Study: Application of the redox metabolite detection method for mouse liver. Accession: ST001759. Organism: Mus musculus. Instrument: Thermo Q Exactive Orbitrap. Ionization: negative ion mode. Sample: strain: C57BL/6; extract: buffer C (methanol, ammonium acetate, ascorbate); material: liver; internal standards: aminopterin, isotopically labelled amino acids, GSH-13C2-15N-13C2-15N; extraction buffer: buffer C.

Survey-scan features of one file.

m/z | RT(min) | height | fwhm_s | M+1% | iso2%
559.000 | 9.99 | 5.1e4 | 10 | - | -
620.021 | 9.99 | 5.0e4 | 11 | - | -
475.063 | 9.99 | 4.4e4 | 7 | - | -
335.042 | 9.99 | 3.8e4 | 5 | - | -
137.967 | 9.99 | 3.6e4 | 16 | - | -
232.981 | 9.99 | 3.5e4 | 12 | - | -
497.198 | 9.99 | 3.4e4 | 12 | - | -
131.071 | 9.99 | 3.1e4 | 33 | - | -
280.237 | 9.99 | 2.9e4 | 17 | - | -
319.044 | 9.99 | 2.8e4 | 10 | - | -
221.182 | 9.99 | 2.7e4 | 11 | - | -
388.034 | 9.99 | 2.4e4 | 7 | - | -
86.000 | 9.99 | 2.4e4 | 15 | - | -
459.032 | 9.99 | 2.2e4 | 9 | - | -
165.997 | 9.99 | 2.1e4 | 7 | - | -
347.060 | 10.01 | 5.4e4 | 19 | 7 | -
404.991 | 10.01 | 4.5e4 | 13 | - | -
495.603 | 10.01 | 3.0e4 | 13 | 57 | -
390.037 | 10.02 | 1.7e5 | 18 | - | -
407.028 | 10.02 | 1.2e5 | 10 | 18 | -
421.039 | 10.02 | 1.0e5 | 11 | - | -
553.047 | 10.02 | 9.6e4 | 9 | - | -
216.135 | 10.02 | 9.2e4 | 16 | - | -
273.038 | 10.02 | 9.2e4 | 18 | - | -
337.056 | 10.02 | 7.0e4 | 12 | - | -
689.042 | 10.02 | 5.8e4 | 7 | - | -
386.982 | 10.02 | 5.2e4 | 12 | - | -
103.040 | 10.02 | 5.2e4 | 71 | - | -
341.026 | 10.02 | 3.8e4 | 13 | - | -
329.732 | 10.02 | 3.6e4 | 4 | - | -
259.022 | 10.02 | 3.5e4 | 6 | - | -
557.031 | 10.02 | 3.5e4 | 6 | - | -
138.980 | 10.02 | 3.1e4 | 13 | - | -
334.126 | 10.02 | 3.1e4 | 13 | - | -
792.033 | 10.02 | 3.1e4 | 7 | - | -
424.043 | 10.02 | 2.9e4 | 18 | - | -
447.991 | 10.02 | 2.7e4 | 12 | - | -
403.029 | 10.02 | 2.5e4 | 14 | - | -
445.052 | 10.02 | 2.4e4 | 11 | - | -
290.968 | 10.04 | 8.1e4 | 11 | - | -
